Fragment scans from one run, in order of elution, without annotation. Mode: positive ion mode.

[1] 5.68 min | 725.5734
big peaks (over 50%): 666.488
mid-size peaks (15 to 50%): 542.496; 599.500
small peaks (up to 15%): 59.064; 413.269; 520.534; 542.476; 627.534; 665.474; 708.525

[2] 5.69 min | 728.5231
big peaks (over 50%): 728.528
mid-size peaks (15 to 50%): 184.072
small peaks (up to 15%): 185.076; 219.174; 308.293; 313.269; 339.288; 390.279; 450.360; 523.477; 545.452; 587.528; 599.504; 669.447; 710.623; 711.514; 726.200

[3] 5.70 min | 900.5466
big peaks (over 50%): 900.553
small peaks (up to 15%): 601.519; 603.531; 717.485; 840.530; 841.472

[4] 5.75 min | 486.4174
big peaks (over 50%): 469.393; 486.417
mid-size peaks (15 to 50%): 199.095; 253.289; 353.302
small peaks (up to 15%): 57.073; 71.087; 85.104; 99.118; 101.022; 113.131; 127.146; 141.161; 169.192; 197.222; 251.204; 451.411; 469.432

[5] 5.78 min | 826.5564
big peaks (over 50%): 643.469; 767.464
small peaks (up to 15%): 621.499; 641.545; 767.554; 768.546; 808.664

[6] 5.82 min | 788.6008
big peaks (over 50%): 603.532
small peaks (up to 15%): 730.538

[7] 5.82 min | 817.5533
big peaks (over 50%): 184.072; 219.173; 759.565; 799.653
mid-size peaks (15 to 50%): 470.221; 526.296; 628.533; 688.392
small peaks (up to 15%): 179.104; 364.183; 576.262; 582.337; 603.536; 619.587; 632.339; 637.573; 637.593; 730.524; 730.547; 744.475; 772.528; 800.539

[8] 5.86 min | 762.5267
big peaks (over 50%): 577.519; 762.533
small peaks (up to 15%): 621.491

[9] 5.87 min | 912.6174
big peaks (over 50%): 727.566
mid-size peaks (15 to 50%): 854.566

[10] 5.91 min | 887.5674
big peaks (over 50%): 627.535; 887.571
mid-size peaks (15 to 50%): 789.643
small peaks (up to 15%): 341.307; 702.548; 807.684; 827.484

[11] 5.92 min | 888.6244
big peaks (over 50%): 830.568
mid-size peaks (15 to 50%): 703.564
small peaks (up to 15%): 184.072; 628.541

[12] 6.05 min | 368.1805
big peaks (over 50%): 147.113; 161.131; 175.147; 203.178; 215.181; 243.210
mid-size peaks (15 to 50%): 135.109; 351.239

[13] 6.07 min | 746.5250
big peaks (over 50%): 746.530
mid-size peaks (15 to 50%): 339.289
small peaks (up to 15%): 184.072; 185.075; 310.274; 361.272; 362.245; 385.272; 386.246; 408.250; 561.523; 605.492; 687.421; 728.525

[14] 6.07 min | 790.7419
big peaks (over 50%): 605.542
mid-size peaks (15 to 50%): 603.534; 604.538
small peaks (up to 15%): 184.072; 369.352; 404.389; 649.516

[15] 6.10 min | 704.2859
big peaks (over 50%): 184.073
small peaks (up to 15%): 185.076

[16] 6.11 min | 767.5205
big peaks (over 50%): 709.542
mid-size peaks (15 to 50%): 626.513; 708.542
small peaks (up to 15%): 184.073; 185.077; 584.467; 624.508; 625.506; 706.536; 708.453

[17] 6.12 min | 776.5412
big peaks (over 50%): 591.535; 776.550
mid-size peaks (15 to 50%): 635.501
small peaks (up to 15%): 184.073

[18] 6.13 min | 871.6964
big peaks (over 50%): 871.689
small peaks (up to 15%): 184.075; 185.075; 367.309; 531.258; 577.548; 603.528; 603.560; 627.539; 686.522; 686.590; 686.623; 728.505; 728.567; 739.619; 767.525; 811.488; 811.528; 837.588; 853.430; 854.579

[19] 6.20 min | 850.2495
big peaks (over 50%): 850.252
mid-size peaks (15 to 50%): 355.070; 371.101; 445.121; 732.555
small peaks (up to 15%): 184.072; 221.086; 223.061; 267.000; 281.049; 297.083; 341.017; 429.089; 503.098; 512.293; 519.140; 577.123; 587.536; 651.530; 665.545; 763.452; 815.216

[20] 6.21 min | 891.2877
big peaks (over 50%): 614.561; 706.584
mid-size peaks (15 to 50%): 613.555; 705.581; 874.592
small peaks (up to 15%): 806.573; 873.596

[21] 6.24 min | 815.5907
big peaks (over 50%): 630.553
mid-size peaks (15 to 50%): 806.567; 807.573
small peaks (up to 15%): 184.073; 629.547; 732.553

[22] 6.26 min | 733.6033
big peaks (over 50%): 184.072
mid-size peaks (15 to 50%): 185.075
small peaks (up to 15%): 125.000; 731.221

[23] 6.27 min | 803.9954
big peaks (over 50%): 184.073; 618.554
mid-size peaks (15 to 50%): 621.482; 641.631; 688.653; 745.470; 745.494; 783.560
small peaks (up to 15%): 185.074; 489.245; 587.551; 604.518; 619.550; 689.664; 732.551; 782.559; 782.577; 783.585; 783.613; 784.570; 784.602; 786.583

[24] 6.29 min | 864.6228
big peaks (over 50%): 806.570
mid-size peaks (15 to 50%): 679.565
small peaks (up to 15%): 184.072

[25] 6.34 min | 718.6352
big peaks (over 50%): 184.073
mid-size peaks (15 to 50%): 185.076; 577.514
small peaks (up to 15%): 700.582

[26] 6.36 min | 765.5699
big peaks (over 50%): 624.506
small peaks (up to 15%): 623.503

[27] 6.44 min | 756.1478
big peaks (over 50%): 184.073; 738.591
mid-size peaks (15 to 50%): 558.517; 575.511
small peaks (up to 15%): 262.258; 546.519; 550.479; 572.480; 576.534; 576.565; 600.507; 614.509; 629.543; 731.598; 732.553; 753.594; 754.173

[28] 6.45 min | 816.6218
big peaks (over 50%): 631.565; 758.569
mid-size peaks (15 to 50%): 675.534
small peaks (up to 15%): 184.072

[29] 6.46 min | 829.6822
big peaks (over 50%): 829.674
small peaks (up to 15%): 184.072; 223.970; 284.269; 459.220; 601.515; 630.550; 631.624; 644.570; 646.470; 646.493; 649.633; 667.640; 742.477; 742.532; 769.455; 770.472; 771.580; 784.562; 811.661; 811.694; 812.594

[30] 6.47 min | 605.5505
big peaks (over 50%): 605.549
mid-size peaks (15 to 50%): 575.303
small peaks (up to 15%): 117.009; 347.174

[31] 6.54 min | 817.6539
big peaks (over 50%): 632.568; 676.538; 759.573
small peaks (up to 15%): 184.072; 631.563; 675.535; 758.572

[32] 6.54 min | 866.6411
big peaks (over 50%): 681.581; 808.585
small peaks (up to 15%): 184.073

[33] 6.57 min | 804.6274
big peaks (over 50%): 746.569
mid-size peaks (15 to 50%): 184.072; 605.549

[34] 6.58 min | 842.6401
big peaks (over 50%): 784.585
mid-size peaks (15 to 50%): 657.579
small peaks (up to 15%): 184.073

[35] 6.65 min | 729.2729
big peaks (over 50%): 711.593
mid-size peaks (15 to 50%): 264.267; 548.535; 549.541; 566.549; 567.550; 710.589
small peaks (up to 15%): 184.072; 265.270; 530.540; 531.534

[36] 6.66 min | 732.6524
big peaks (over 50%): 184.073
mid-size peaks (15 to 50%): 185.075; 714.600
small peaks (up to 15%): 125.000; 730.273

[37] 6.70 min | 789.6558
big peaks (over 50%): 604.537
mid-size peaks (15 to 50%): 731.608
small peaks (up to 15%): 184.072; 603.533; 605.549

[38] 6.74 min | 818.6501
big peaks (over 50%): 760.587
mid-size peaks (15 to 50%): 184.074
small peaks (up to 15%): 677.548

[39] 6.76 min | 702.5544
big peaks (over 50%): 311.259; 312.262; 313.268; 561.518
mid-size peaks (15 to 50%): 314.277; 315.281; 389.267; 390.272; 391.278; 392.285
small peaks (up to 15%): 337.269; 338.280; 339.285; 340.295; 341.296; 363.247; 364.259; 365.266; 388.261; 436.286; 559.509; 560.515

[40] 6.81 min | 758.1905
big peaks (over 50%): 184.072

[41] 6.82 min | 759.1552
big peaks (over 50%): 184.073
small peaks (up to 15%): 185.077; 756.569; 757.568

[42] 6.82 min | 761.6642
big peaks (over 50%): 184.072
mid-size peaks (15 to 50%): 185.074; 759.162
small peaks (up to 15%): 86.097; 124.999; 184.856; 184.961; 496.339; 497.342; 578.520

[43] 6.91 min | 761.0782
big peaks (over 50%): 184.072
small peaks (up to 15%): 124.999; 185.075; 758.155

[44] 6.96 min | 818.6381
big peaks (over 50%): 633.582; 677.550; 760.586
small peaks (up to 15%): 184.072

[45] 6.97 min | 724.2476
big peaks (over 50%): 361.274; 364.262
mid-size peaks (15 to 50%): 339.284; 583.498
small peaks (up to 15%): 129.064; 269.221; 337.263

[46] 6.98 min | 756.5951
big peaks (over 50%): 756.594
mid-size peaks (15 to 50%): 738.615
small peaks (up to 15%): 184.072; 262.252; 263.255; 264.264; 558.555; 575.559; 576.561; 594.576; 615.531

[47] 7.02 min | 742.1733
big peaks (over 50%): 724.616
mid-size peaks (15 to 50%): 544.545; 562.558; 600.544; 601.506; 601.535; 627.513
small peaks (up to 15%): 184.072; 264.266; 264.277; 278.288; 282.290; 562.532; 573.530; 580.581; 603.534; 627.545; 724.648; 725.503; 725.518

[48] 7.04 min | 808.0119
big peaks (over 50%): 789.642
mid-size peaks (15 to 50%): 627.590
small peaks (up to 15%): 184.073; 262.253; 263.255; 609.575; 625.519; 626.593; 645.619; 748.582; 749.511; 749.580

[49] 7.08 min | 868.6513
big peaks (over 50%): 683.597; 810.600
small peaks (up to 15%): 184.074

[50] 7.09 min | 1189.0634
big peaks (over 50%): 1183.386
mid-size peaks (15 to 50%): 1120.359; 1183.719
small peaks (up to 15%): 289.151; 937.109; 993.653; 1050.198; 1087.342; 1120.704; 1123.729; 1139.376; 1173.262; 1177.712; 1184.060; 1189.062

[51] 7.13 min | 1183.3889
big peaks (over 50%): 1183.390
mid-size peaks (15 to 50%): 1120.362
small peaks (up to 15%): 289.151; 614.321; 713.415; 803.400; 831.031; 887.570; 902.466; 937.111; 993.646; 1014.563; 1050.189; 1087.339; 1087.679; 1120.704; 1121.016; 1123.724; 1139.365; 1173.251; 1173.762; 1177.715

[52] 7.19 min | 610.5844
big peaks (over 50%): 575.492; 592.566; 610.580
mid-size peaks (15 to 50%): 264.268; 574.555
small peaks (up to 15%): 59.062; 252.268; 282.277; 311.256; 312.261; 313.264; 337.272; 338.278; 339.280; 562.554; 593.504

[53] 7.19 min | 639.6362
big peaks (over 50%): 639.635
mid-size peaks (15 to 50%): 88.113; 552.538; 622.320
small peaks (up to 15%): 264.266; 264.283; 534.508; 534.528; 566.248; 604.603; 622.280; 622.387

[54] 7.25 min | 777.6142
big peaks (over 50%): 385.273; 386.277; 392.292; 636.542
mid-size peaks (15 to 50%): 393.296
small peaks (up to 15%): 294.314; 307.298; 308.301; 508.283; 509.282; 635.540; 759.551; 775.088

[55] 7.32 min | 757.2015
big peaks (over 50%): 738.623; 739.624
mid-size peaks (15 to 50%): 264.267; 576.570; 577.574
small peaks (up to 15%): 265.272; 558.564; 559.564; 594.585

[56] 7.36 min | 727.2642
big peaks (over 50%): 339.291; 390.276; 587.540
small peaks (up to 15%): 305.289; 337.279; 340.300; 388.262; 444.280; 444.292; 462.282; 462.295; 586.519; 587.574

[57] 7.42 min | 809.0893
big peaks (over 50%): 790.655
mid-size peaks (15 to 50%): 264.269; 628.604; 791.661
small peaks (up to 15%): 262.254; 610.592; 629.610; 646.612

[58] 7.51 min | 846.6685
big peaks (over 50%): 661.612; 788.615
small peaks (up to 15%): 184.072

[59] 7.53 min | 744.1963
big peaks (over 50%): 603.534
mid-size peaks (15 to 50%): 184.072; 339.288
small peaks (up to 15%): 340.291; 390.267; 405.283; 405.305; 602.560; 629.544

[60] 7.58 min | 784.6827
big peaks (over 50%): 604.602; 622.613
mid-size peaks (15 to 50%): 766.648
small peaks (up to 15%): 284.294; 586.586

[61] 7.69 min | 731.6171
big peaks (over 50%): 339.289; 340.293; 392.293; 393.296; 590.559
small peaks (up to 15%): 294.316; 295.320; 307.299; 308.302; 462.296; 463.301; 589.555; 713.567

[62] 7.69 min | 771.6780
big peaks (over 50%): 753.642
mid-size peaks (15 to 50%): 591.588
small peaks (up to 15%): 184.073; 264.268; 265.271; 573.578; 590.590; 609.602

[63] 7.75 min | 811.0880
big peaks (over 50%): 630.617; 648.630; 792.672
mid-size peaks (15 to 50%): 264.269
small peaks (up to 15%): 184.074; 265.272; 612.609; 629.608; 631.620; 649.633; 793.676

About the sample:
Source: Mus musculus
Material: sciatic nerve
Time: 24 weeks of age
Treatment: high-fat diet plus streptozotocin
Strain: C57BL/6
Study: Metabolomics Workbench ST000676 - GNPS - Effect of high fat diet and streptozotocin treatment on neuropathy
